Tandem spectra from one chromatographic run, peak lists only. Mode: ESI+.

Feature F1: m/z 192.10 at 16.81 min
strong (>30%): 59.929

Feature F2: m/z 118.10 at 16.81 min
strong (>30%): 58.065
medium (5-30%): 76.934 59.074 59.929 72.938 57.934 61.928
weak (<5%): 89.944

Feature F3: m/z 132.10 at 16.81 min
strong (>30%): 62.928 103.952
medium (5-30%): 102.953 90.901 61.925 73.934

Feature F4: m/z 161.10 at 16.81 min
strong (>30%): 133.062 161.097 146.076
medium (5-30%): 133.105 57.934 84.961

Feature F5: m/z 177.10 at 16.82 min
strong (>30%): 94.899 135.926 149.024 65.039
medium (5-30%): 67.054 59.928
weak (<5%): 98.959

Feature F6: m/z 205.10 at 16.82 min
strong (>30%): 79.056

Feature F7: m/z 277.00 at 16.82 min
strong (>30%): 235.171 179.107 183.032 217.860
medium (5-30%): 121.026

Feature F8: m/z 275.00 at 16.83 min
strong (>30%): 71.084

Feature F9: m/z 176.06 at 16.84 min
strong (>30%): 161.125 145.092
medium (5-30%): 146.098

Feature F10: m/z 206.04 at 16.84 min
strong (>30%): 160.097

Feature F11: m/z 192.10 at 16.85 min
strong (>30%): 131.978

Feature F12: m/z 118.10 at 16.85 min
strong (>30%): 58.066 59.073
medium (5-30%): 59.928 72.936 76.933 61.926 57.934 71.936 55.935

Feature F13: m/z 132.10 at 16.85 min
strong (>30%): 62.928 103.956
medium (5-30%): 72.931 61.926 90.905 87.952

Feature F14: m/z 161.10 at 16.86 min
strong (>30%): 146.083 145.077
medium (5-30%): 133.059 118.042 90.046 72.046

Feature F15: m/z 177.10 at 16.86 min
strong (>30%): 149.022 94.900 135.927
medium (5-30%): 57.936 65.042 65.037 93.034 77.039
weak (<5%): 59.935

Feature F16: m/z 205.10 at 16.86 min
strong (>30%): 149.022 123.079
medium (5-30%): 145.065 121.025

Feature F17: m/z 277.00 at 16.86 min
strong (>30%): 183.036 77.041

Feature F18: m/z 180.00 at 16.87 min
strong (>30%): 108.077

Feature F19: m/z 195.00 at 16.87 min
strong (>30%): 167.069 95.050 121.028 77.039
medium (5-30%): 149.064 133.081 121.063 65.037
weak (<5%): 123.081

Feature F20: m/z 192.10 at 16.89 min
strong (>30%): 115.978 59.930

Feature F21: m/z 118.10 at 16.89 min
strong (>30%): 58.065 59.930
medium (5-30%): 59.072 61.927 72.938 76.933 71.927 89.937

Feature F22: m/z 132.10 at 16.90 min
strong (>30%): 62.928
medium (5-30%): 103.955 61.928 90.905

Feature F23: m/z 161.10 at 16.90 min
strong (>30%): 161.100 146.082 133.060
medium (5-30%): 77.042 57.936 128.057 73.927

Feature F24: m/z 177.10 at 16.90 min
strong (>30%): 135.926 149.022 94.900
medium (5-30%): 59.930 65.041

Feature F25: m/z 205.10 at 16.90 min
strong (>30%): 149.021 123.079

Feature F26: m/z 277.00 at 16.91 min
strong (>30%): 120.056 145.017 57.069

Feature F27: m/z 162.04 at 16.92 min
strong (>30%): 73.029 116.069 70.067 146.091
medium (5-30%): 98.962 143.961 57.937 72.046 115.961 99.973 73.053

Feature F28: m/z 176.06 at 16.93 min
strong (>30%): 93.901 134.935

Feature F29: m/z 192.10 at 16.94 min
strong (>30%): 91.056 76.932
medium (5-30%): 120.087

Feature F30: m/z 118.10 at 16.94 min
strong (>30%): 58.064
medium (5-30%): 59.073 72.938 59.933 76.931 71.929 61.928 57.936 55.935
weak (<5%): 89.935

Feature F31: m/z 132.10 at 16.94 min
strong (>30%): 62.929 103.956
medium (5-30%): 90.906 61.928

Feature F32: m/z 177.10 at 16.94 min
strong (>30%): 135.925 94.898 149.023
medium (5-30%): 65.039 100.957
weak (<5%): 57.934

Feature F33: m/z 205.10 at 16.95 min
strong (>30%): 149.027 123.083 123.088 149.017

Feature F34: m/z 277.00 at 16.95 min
strong (>30%): 261.072 259.151
medium (5-30%): 259.129 135.925

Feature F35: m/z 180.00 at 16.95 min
strong (>30%): 138.966

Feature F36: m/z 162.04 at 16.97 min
strong (>30%): 73.028 116.073
medium (5-30%): 146.095 70.066 99.972 147.101 131.078 115.965 73.062 134.079 57.933
weak (<5%): 77.034 98.956

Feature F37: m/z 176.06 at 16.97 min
strong (>30%): 134.927 93.902 115.960 92.906 160.112

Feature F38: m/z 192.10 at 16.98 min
strong (>30%): 192.143

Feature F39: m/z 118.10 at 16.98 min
strong (>30%): 58.066 59.072
medium (5-30%): 72.936 59.930 55.934 71.930 61.925 61.934 76.932

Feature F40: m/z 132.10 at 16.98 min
strong (>30%): 62.930 103.956
medium (5-30%): 90.902 89.940 72.931
weak (<5%): 73.935

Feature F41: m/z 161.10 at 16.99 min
strong (>30%): 161.101 133.065
medium (5-30%): 146.086 119.086 145.080

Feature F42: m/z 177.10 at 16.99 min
strong (>30%): 149.023 135.925 94.901
medium (5-30%): 177.096 91.056

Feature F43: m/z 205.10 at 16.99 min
strong (>30%): 123.079

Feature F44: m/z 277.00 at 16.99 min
strong (>30%): 217.852

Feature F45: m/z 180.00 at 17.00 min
strong (>30%): 73.028

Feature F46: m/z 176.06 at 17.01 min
strong (>30%): 149.115 77.040

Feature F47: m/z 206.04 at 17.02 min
strong (>30%): 73.030

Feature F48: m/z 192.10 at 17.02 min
strong (>30%): 91.055

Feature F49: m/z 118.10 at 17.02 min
strong (>30%): 58.065
medium (5-30%): 59.073 72.935 59.930 76.934 89.939 98.959 71.929 61.928 55.935
weak (<5%): 57.936

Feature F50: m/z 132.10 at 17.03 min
strong (>30%): 62.928 103.957
medium (5-30%): 61.927 90.904 71.929

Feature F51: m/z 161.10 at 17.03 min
strong (>30%): 145.080 133.063 58.940
medium (5-30%): 115.056 105.074

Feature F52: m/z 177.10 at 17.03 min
strong (>30%): 135.925 94.902 149.024 121.033
medium (5-30%): 115.053 94.896 59.931 105.072 100.929 91.060 65.039 57.939 81.070
weak (<5%): 57.930 55.938

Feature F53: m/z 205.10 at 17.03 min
strong (>30%): 149.020 115.966 123.083
medium (5-30%): 149.027

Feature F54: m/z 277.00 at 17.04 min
strong (>30%): 235.845 183.035

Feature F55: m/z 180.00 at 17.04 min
strong (>30%): 73.031

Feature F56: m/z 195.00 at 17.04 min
strong (>30%): 95.048 167.069 121.027 149.059 77.038 93.032
medium (5-30%): 89.060 163.078 65.039 67.055 139.036 117.068 105.034

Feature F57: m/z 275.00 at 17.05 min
strong (>30%): 55.018

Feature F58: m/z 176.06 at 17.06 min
strong (>30%): 134.925 160.112
medium (5-30%): 115.055 93.900

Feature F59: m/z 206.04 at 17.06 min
strong (>30%): 188.084 73.030

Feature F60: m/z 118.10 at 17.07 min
strong (>30%): 58.065 59.072
medium (5-30%): 76.932 72.936 55.930 59.928
weak (<5%): 69.936 61.927 100.958 71.929

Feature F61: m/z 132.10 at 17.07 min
strong (>30%): 62.929
medium (5-30%): 103.956 86.099 90.910 63.923 61.927

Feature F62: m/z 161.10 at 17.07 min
strong (>30%): 146.084
medium (5-30%): 57.935 105.076 133.061 90.049 84.962

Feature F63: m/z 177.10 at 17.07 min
strong (>30%): 94.900 149.021 135.927 57.934
medium (5-30%): 93.030 77.039 121.035 65.040 91.053 59.928

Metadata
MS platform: ABI Sciex 5600 TripleTOF
Study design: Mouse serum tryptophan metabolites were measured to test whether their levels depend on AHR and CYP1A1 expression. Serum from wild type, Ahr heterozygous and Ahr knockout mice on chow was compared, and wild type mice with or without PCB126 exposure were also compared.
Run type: standard
Sample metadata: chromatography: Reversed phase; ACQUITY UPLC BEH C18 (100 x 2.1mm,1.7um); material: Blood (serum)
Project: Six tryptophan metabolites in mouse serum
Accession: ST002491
